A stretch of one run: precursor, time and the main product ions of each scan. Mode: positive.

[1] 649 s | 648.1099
strong (>30%): 648.1089
medium (5-30%): 338.1092 337.1058
weak (<5%): 621.4396 563.3771 505.3390 496.8340 496.3313 468.3191 467.3079 447.2974 438.2913 409.2688 390.2542 389.2543 380.7524 380.2477 371.2390 313.1983 263.1368 175.1349 175.0679 117.0951

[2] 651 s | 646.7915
strong (>30%): 621.4234 563.3817 467.3127 447.2969 438.2919 409.2705 389.2528 337.1036 313.2007 175.1353 174.0742
medium (5-30%): 612.4235 525.3452 505.3373 496.8312 496.3311 448.2911 438.7841 429.2915 380.2527 371.2456 351.2230 331.2090 262.1341 261.1364 249.0627 244.1712 233.1745 232.1135 204.0917 203.0945 186.1254 117.0933

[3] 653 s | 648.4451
strong (>30%): 648.4441
medium (5-30%): 337.1082
weak (<5%): 621.4200 583.4073 563.3837 554.3716 525.3550 506.3413 505.3351 496.3323 467.8117 467.3084 448.3008 447.2952 438.7921 438.2901 409.7654 409.2718 389.2545 380.2505 371.2444 351.2321 338.1093 331.2100 313.2026 232.1135 204.0895 186.1248 175.0754 174.0737 157.1042 155.0784

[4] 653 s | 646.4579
strong (>30%): 622.4283 621.4171 563.3824 525.3555 505.3385 496.3322 467.8147 467.3113 447.2908 438.7886 438.2924 409.2656 389.2553 380.2495 351.2289 337.1057 313.1981 290.1571 261.1394 186.1243 175.0734 174.0746 117.0946
medium (5-30%): 539.2749 506.3386 409.7760 351.7295 342.2206 262.1361 249.0645 232.1184 203.0910

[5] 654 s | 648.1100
strong (>30%): 648.1089
medium (5-30%): 337.1066
weak (<5%): 621.4185 564.3679 563.3828 545.3682 525.3543 505.3381 496.8322 496.3315 467.8097 467.3089 448.2990 447.2892 438.7886 438.2900 409.2654 389.2479 387.2340 380.7501 380.2502 371.2412 351.2273 338.1104 331.2115 313.1978 233.1764 232.1204 203.0938 175.1325 174.0730 157.1018 117.0907

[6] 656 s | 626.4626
strong (>30%): 623.0342
medium (5-30%): 624.0352 541.0111
weak (<5%): 624.3959 623.3847 622.0324 559.0186 542.0123 540.0098 478.9938 477.9872 476.9967 456.9924 455.9838 416.9749 415.9645 413.9836 394.9749 393.9724 374.9676 353.9556 352.9525 351.9652 331.9557 287.9475 233.1736 175.1365 157.1245 117.0911 115.0740

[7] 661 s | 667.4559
strong (>30%): 667.4572
medium (5-30%): 467.3235 409.2655 286.8839
weak (<5%): 458.8916

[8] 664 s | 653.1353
strong (>30%): 337.1070
medium (5-30%): 649.7871 505.3372 338.1075 175.1332 157.1216 117.0895 108.0871
weak (<5%): 650.1203 621.4141 563.3755 389.2506 339.0966 233.1770 186.1280 174.0705 166.1302 115.0768 87.0439

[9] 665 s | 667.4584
strong (>30%): 667.4561
medium (5-30%): 496.3340 438.2898
weak (<5%): 621.4243 563.3809 525.3462 506.3398 505.3289 496.8388 467.8121 467.3100 448.2956 447.2950 438.7932 437.2827 409.7749 409.2640 400.2608 389.2486 380.7496 371.2374 351.2239 313.2005 261.1312 232.1176 215.1412 209.0309 186.1209 175.1304 174.0754 157.1076 117.0914

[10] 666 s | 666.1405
strong (>30%): 663.4593 622.4163 621.4283 563.3805 554.8793 554.3686 525.8580 525.3544 505.3320 496.8354 496.3327 467.3086 447.2942 438.2901 409.7747 409.2682 389.2508 380.2493 351.7298 351.2253 313.1972 273.1823 186.1252 175.1362 157.1030 117.0921
medium (5-30%): 503.3211 495.3216 302.2183 290.1595 262.1352 215.1402 99.0806

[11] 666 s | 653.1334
strong (>30%): 337.1069
medium (5-30%): 563.3878 505.3336 447.2953 389.2524 338.1099 175.1320 166.1275 137.1095 117.0905 108.0863
weak (<5%): 233.1755 87.0473

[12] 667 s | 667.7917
strong (>30%): 667.7910
weak (<5%): 622.4173 621.4218 583.3874 563.3786 554.3735 525.3585 505.3403 496.8343 496.3331 467.8170 467.3077 466.2982 448.3022 447.2968 438.7927 438.2895 409.7692 409.2709 390.2576 389.2490 380.2459 371.2434 351.2307 313.2026 233.1737 232.1130 204.0903 186.1246 157.1248 117.0909 99.0824

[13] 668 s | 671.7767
strong (>30%): 668.7975 668.4620 668.1275
medium (5-30%): 669.1288 667.7953 286.8842 268.8790
weak (<5%): 669.9327 669.4511 621.4208 518.6081

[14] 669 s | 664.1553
strong (>30%): 621.4201 563.3809 554.3726 525.3513 505.3360 496.8355 496.3329 467.8122 467.3083 448.3009 447.2964 438.7945 438.2886 409.7708 409.2678 389.2500 380.2483 273.1890 186.1267 117.0911
medium (5-30%): 583.3918 554.8766 525.8571 468.3137 439.2909 380.7454 371.2398 342.2166 331.2032 313.2002 233.1724 215.1457 203.0953 175.1344 157.1024 155.0792

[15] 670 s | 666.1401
strong (>30%): 622.4293 621.4165 563.3779 525.3539 505.3357 496.8321 496.3312 467.8085 467.3129 447.2957 438.2871 429.2869 409.2685 389.2544 380.2492 371.2420 351.2284 313.2005 233.1738 186.1269 117.0919
medium (5-30%): 564.3820 554.3730 466.3073 409.7678 400.2640 380.7523 342.2170 331.2130 175.1334 99.0830

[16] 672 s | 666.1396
strong (>30%): 621.4195 583.3954 563.3763 554.8794 525.3549 505.3376 496.3290 467.8084 467.3134 447.2950 438.7921 438.2952 409.7700 409.2703 389.2548 380.7499 380.2499 371.2437 313.2002 174.0716 117.0914
medium (5-30%): 622.4194 612.9125 554.3729 525.8474 496.8391 448.2962 429.2854 400.2636 351.2214 233.1787 203.0927 186.1227 175.1368 157.1025

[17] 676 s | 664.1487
strong (>30%): 621.4197 583.4004 563.3765 525.3526 505.3356 496.3308 495.2696 467.8159 467.3148 447.2953 438.7907 438.2917 409.7699 409.2647 389.2534 380.7456 380.2480 351.2247 342.2186 331.2099 313.2008 175.1329 174.0726 157.1267 157.1034 117.0910
medium (5-30%): 561.3596 554.8770 503.3132 497.3327 496.8342 468.3141 448.3021 351.7305 233.1787 186.1294

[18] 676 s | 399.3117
strong (>30%): 399.3084
medium (5-30%): 353.1814 352.6770 147.1192 133.9753

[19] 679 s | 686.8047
strong (>30%): 686.8019
medium (5-30%): 525.3582 467.3111 447.2909 438.2937 351.2273
weak (<5%): 679.4573 621.4330 505.3376 496.3373 467.8125 445.2838 438.8068 409.2711 337.1065 232.1140 117.0916 115.0734

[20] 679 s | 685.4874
strong (>30%): 679.4614 661.9681 563.3792 554.3733 497.3395 467.8140 467.3203 447.2981 438.2941 409.2724 389.2503 337.1077 233.1713 186.1251 175.1319

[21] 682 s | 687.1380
strong (>30%): 687.1383
medium (5-30%): 447.2964 438.2886 389.2590
weak (<5%): 680.4627 679.4601 641.9353 641.4379 621.4218 563.3853 554.3680 525.8502 525.3508 516.8582 505.3426 496.3326 487.3300 468.3129 467.8117 467.3145 467.2811 445.2769 429.2805 409.7726 409.2650 380.2499 371.2460 351.2251 331.2125 313.1965 247.0471 232.1096 157.1255 157.1013 117.0927 115.0760

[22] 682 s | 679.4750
strong (>30%): 365.1383 337.1045
medium (5-30%): 679.4658 677.8007 677.4108 677.1234 676.7923 621.4189 563.3738 554.3699 525.8588 525.3513 505.3145 496.3361 467.8139 467.3118 448.2993 447.2921 438.7980 438.2911 409.2645 400.2547 389.2507 380.2426 367.1479 366.1400 351.2242 342.2245 338.1090 331.2082 288.8786 186.1257 175.1334 157.1239 108.0864 99.0816

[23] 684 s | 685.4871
strong (>30%): 679.4636 621.4167 583.3918 564.3820 563.3782 554.3698 525.8495 525.3561 505.3300 496.8392 496.3295 467.8079 467.3089 447.2975 438.2904 409.2692 389.2490 380.2458 313.2015 186.1238
medium (5-30%): 680.4811 622.4266 554.8781 506.3390 466.2981 448.3019 438.7874 410.2729 409.7707 351.2201 342.2184 273.1791 117.0921 99.0800

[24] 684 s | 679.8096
strong (>30%): 365.1375 337.1082
medium (5-30%): 677.4490 677.1257 676.7852 621.4268 583.3974 563.3795 554.8843 554.3771 545.3674 505.3403 496.8324 496.3326 467.8142 467.3136 447.2974 439.2937 438.7853 438.2906 409.7721 409.2692 389.2512 380.7495 380.2476 371.2395 366.1429 351.2239 338.1097 215.1480 186.1259 175.1331 157.1031 117.0923 108.0867 99.0800

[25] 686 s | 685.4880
strong (>30%): 680.4734 679.4655 621.4180 563.3813 525.3558 505.3340 496.8293 496.3339 467.8142 467.3106 447.2936 438.7900 438.2888 409.2680 389.2534 380.2499 371.2439 351.2233 342.2191 331.2143 313.1977 232.1151 215.1467 186.1245 175.1325 157.1060 117.0918
medium (5-30%): 466.3085 439.2871 429.2878 409.7654 408.2589 337.1104 261.1357 233.1816 174.0715

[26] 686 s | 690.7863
strong (>30%): 687.8071 687.4727 687.1395
medium (5-30%): 688.4758 688.1403 686.8003
weak (<5%): 688.8077 688.0319 687.6147 687.3060 655.3521 622.4216 621.4194 563.3881 481.2387 447.2973 423.1881 389.2523 261.1376 175.0674 174.0727 87.0469

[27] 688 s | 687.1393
strong (>30%): 687.1381
medium (5-30%): 438.2905 409.2656
weak (<5%): 680.4718 679.4619 621.4269 564.3894 563.3746 554.3793 525.8560 525.3525 524.3477 505.3351 496.8316 496.3365 468.3146 467.8124 467.3131 448.2941 447.2962 438.7911 409.7721 389.2521 380.2470 371.2399 351.7322 351.2273 342.2213 313.2056 233.1742 215.1469 175.1362 174.0734 117.0917

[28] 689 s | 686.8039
strong (>30%): 686.8032
medium (5-30%): 679.4585 467.3129 447.2937 438.2902
weak (<5%): 680.4625 641.4465 621.4238 612.4206 583.3914 563.3829 554.8730 554.3771 525.8550 525.3508 505.3351 496.8308 496.3303 487.3273 467.8086 448.3012 438.7903 437.2764 429.2797 409.7693 409.2693 389.2521 380.2474 371.2434 351.2280 331.2108 313.1968 186.1219 157.1233 157.1054 117.0911

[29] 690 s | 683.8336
strong (>30%): 680.4638 679.4626 621.4200 563.3779 525.8547 525.3545 505.3379 496.8335 496.3325 467.8094 467.3071 447.2967 438.7906 438.2899 409.7711 409.2676 389.2502 380.7444 380.2495 371.2403 366.1396 351.2288 337.1095 186.1229 175.1343 117.0918
medium (5-30%): 622.4240 583.8968 555.3746 554.3723 506.3383 468.3132 410.2698 331.2130 157.1234 157.1059

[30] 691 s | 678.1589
strong (>30%): 365.1361 337.1065
medium (5-30%): 621.4183 612.4235 603.4056 563.3782 554.8726 554.3739 525.8552 525.3516 505.3405 496.8326 496.3263 467.8120 467.3064 448.3003 447.2928 439.2927 438.7927 438.2877 409.7701 409.2715 400.2616 389.2477 380.2458 371.2362 366.1420 351.7308 338.1104 331.2092 288.8795 233.1760 186.1239 175.1324 157.1061 117.0897

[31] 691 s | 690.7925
strong (>30%): 687.8067 687.4719 687.1372
medium (5-30%): 688.4764 688.1458 686.8011
weak (<5%): 688.8169 687.9125 687.3763 687.3323 686.5076 679.4634 621.4155 539.2764 481.2323 447.3083 389.2547 365.1468 249.0655 204.0881 174.0726

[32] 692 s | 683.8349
strong (>30%): 680.4705 679.4689 621.4189 563.3805 525.8525 525.3543 505.3390 496.8366 496.3343 467.8134 467.3133 448.2972 447.2955 438.7893 438.2914 409.7704 409.2670 389.2524 380.2442 366.1431 351.2216 342.2186 337.1071 186.1237 175.1341 117.0923
medium (5-30%): 564.3802 554.8750 439.2887 380.7495 371.2418 365.1385 331.2108 313.2002 233.1743 157.1047

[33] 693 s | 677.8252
strong (>30%): 365.1381 337.1060
medium (5-30%): 563.3728 525.8511 525.3549 505.3396 496.8337 496.3280 487.3198 467.8151 467.3134 448.2969 447.2975 438.7888 438.2903 409.7714 409.2696 390.2589 389.2548 380.2471 371.2422 366.1399 351.2255 338.1090 331.2101 313.2009 288.8806 233.1776 215.1499 186.1260 175.1352 117.0912
weak (<5%): 526.3541 524.3430 381.2467 157.1216

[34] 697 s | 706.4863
strong (>30%): 706.4847 365.1378
medium (5-30%): 679.4635 563.3817 467.3164 447.2981 389.2523 366.1433 175.1353
weak (<5%): 525.3608 467.8127 380.2501 371.2401

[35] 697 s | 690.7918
strong (>30%): 687.8078 687.4720 687.1390
medium (5-30%): 688.4822 688.1416 686.8069
weak (<5%): 688.8158 687.0039 679.4678 563.3768 447.2940

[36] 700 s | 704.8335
strong (>30%): 505.3395 409.2691 365.1386
medium (5-30%): 680.4675 679.4630 621.4202 583.8923 563.3780 561.3669 553.3793 525.3519 506.3501 496.8271 496.3319 467.8167 467.3049 447.2941 438.7873 438.2862 437.2895 429.2805 409.7738 389.2501 380.7416 380.2502 371.2455 366.1426 365.0946 351.2184 313.1983 186.1251 158.1260 157.1248 117.0917 115.0723

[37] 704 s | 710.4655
strong (>30%): 707.1552 706.8191
medium (5-30%): 707.8236 707.4890 706.4847 366.1407 365.1371
weak (<5%): 708.4739 708.1636 707.0811 706.1478 307.1041 261.1370

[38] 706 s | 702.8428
strong (>30%): 679.4594 621.4170 563.3752 554.3744 525.8550 525.3538 505.3328 496.3328 467.8138 467.3116 447.2931 438.7949 438.2934 437.2795 409.7698 409.2659 389.2528 380.2485 365.1363 313.1995 186.1239 175.1321
medium (5-30%): 680.4685 612.4197 583.3995 497.3418 496.8336 448.2954 410.2670 400.2671 380.7498 371.2474 351.2268 273.1812 233.1790 117.0917

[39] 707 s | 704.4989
strong (>30%): 679.4645 621.4218 525.3541 505.3368 496.8356 496.3345 467.8080 467.3068 447.2930 438.2885 409.7690 409.2663 389.2536 365.1373 117.0920
medium (5-30%): 680.4671 622.4293 612.9187 612.4149 583.3942 564.3804 563.3813 554.3746 448.3000 439.2899 438.7896 429.2827 380.7526 380.2466 371.2419 342.2218 313.2026 186.1246 157.1063 99.0825

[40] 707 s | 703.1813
strong (>30%): 679.4730 621.4196 563.3768 554.3712 525.3571 505.3350 496.8343 496.3310 467.8066 467.3089 447.2945 438.7944 438.2906 409.2684 389.2520 380.2457 365.1381 233.1740 117.0910
medium (5-30%): 680.4689 583.8964 583.3942 554.8798 526.3517 506.3401 439.2876 409.7714 380.7498 371.2409 351.2264 342.2216 331.2119 322.2014 313.1978 186.1256 157.1017

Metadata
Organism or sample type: Homo sapiens
Mass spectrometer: maXis
Preparation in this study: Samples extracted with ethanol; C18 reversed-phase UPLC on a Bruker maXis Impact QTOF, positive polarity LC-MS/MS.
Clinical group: healthy late preterm infant
Method: C18 RP-UPLC maXis Impact positive mode
Material: skin swab
